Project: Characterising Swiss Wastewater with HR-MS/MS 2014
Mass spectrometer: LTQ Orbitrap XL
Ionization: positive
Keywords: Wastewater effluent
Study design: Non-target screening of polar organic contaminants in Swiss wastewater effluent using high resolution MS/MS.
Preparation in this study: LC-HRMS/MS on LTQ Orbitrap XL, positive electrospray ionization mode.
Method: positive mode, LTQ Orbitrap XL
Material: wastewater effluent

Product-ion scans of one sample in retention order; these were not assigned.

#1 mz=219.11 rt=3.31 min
Abundant | 200.9549
Less abundant | 129.9415 173.0533 174.0035 201.8713 203.0144
Low abundance | 132.8979 137.0249 158.8575 160.0075 162.0012 163.0249 174.9995 175.9851 176.9490 186.9957 190.9818 204.0806

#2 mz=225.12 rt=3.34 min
Abundant | 206.9404
Less abundant | 178.9595 196.9397 207.9592
Low abundance | 124.9691 125.8904 139.0670 139.9005 151.0014 152.0448 153.0152 162.9189 164.9817 168.9165 180.9729 182.9829 189.0814 192.9631

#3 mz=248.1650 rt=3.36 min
Abundant | 155.8312 183.9549 231.9299
Less abundant | 135.9769 156.8218 160.9405 163.0033 203.9504 232.9341
Low abundance | 90.9747 94.9361 114.9252 164.9352 190.0137 192.0280 205.9534 222.0855 235.0164

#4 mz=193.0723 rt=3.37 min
Abundant | 176.8973
Less abundant | 125.0222 137.9434 148.9000 152.9477 166.9457 177.9952
Low abundance | 70.9425 89.0036 106.8902 130.9688 133.0339 134.9191 136.9476 150.0446 162.9816 163.9787 165.0153

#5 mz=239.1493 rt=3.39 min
Abundant | 220.9824
Less abundant | 132.9215 182.0129 192.9499 193.9177 195.1361 207.0269 221.9946
Low abundance | 88.8832 150.0043 170.8206 173.0364 174.8892 177.0735 178.9338 180.9947 203.0300 210.9526

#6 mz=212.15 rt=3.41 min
Abundant | 133.8833
Less abundant | 169.9210 179.8962 182.9211 183.9966 193.9902
Low abundance | 92.8846 142.0556 151.9957 165.9105 167.0514 168.9559 180.9255 181.8914 194.9589

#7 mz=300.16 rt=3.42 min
Abundant | 198.8745 281.9693
Less abundant | 182.8768 193.1041 211.0842 214.9508 224.9098 240.8112 242.9373 254.0435 256.0081 257.0016 282.9519 284.9601
Low abundance | 220.0527 228.0421 240.0016 264.0428

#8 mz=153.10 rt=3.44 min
Abundant | 104.8543
Less abundant | 83.8766 134.9753 135.9417
Low abundance | 75.9674 76.9838 92.9395 107.0813 109.9768 110.9194 125.0151

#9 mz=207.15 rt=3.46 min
Abundant | 144.9288 150.9696 188.9184
Less abundant | 148.0034 149.9751 164.9494 178.9661 189.8949
Low abundance | 88.9090 100.9981 132.8885 137.0571 143.0414 148.9838 160.9815 163.0851 173.9215 174.9062

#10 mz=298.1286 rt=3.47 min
Abundant | 250.0049 281.9701
Less abundant | 192.9681 198.8771 220.1256 230.1024 234.0644 239.9354 241.0437 242.9845 253.9343 255.9966 272.1389 282.8855
Low abundance | 142.9871 215.0247 216.0192 224.8992

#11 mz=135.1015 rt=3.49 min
Abundant | 72.8968 88.9147 116.8848
Low abundance | 77.0011 107.0324

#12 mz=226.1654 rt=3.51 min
Abundant | 169.9708 183.9326 207.9215
Less abundant | 179.8850 208.8765
Low abundance | 100.8538 126.0685 137.9430 141.9832 152.0827 164.0026 166.0966 168.0116 182.0052 189.9586 194.0266 198.1072 217.0808
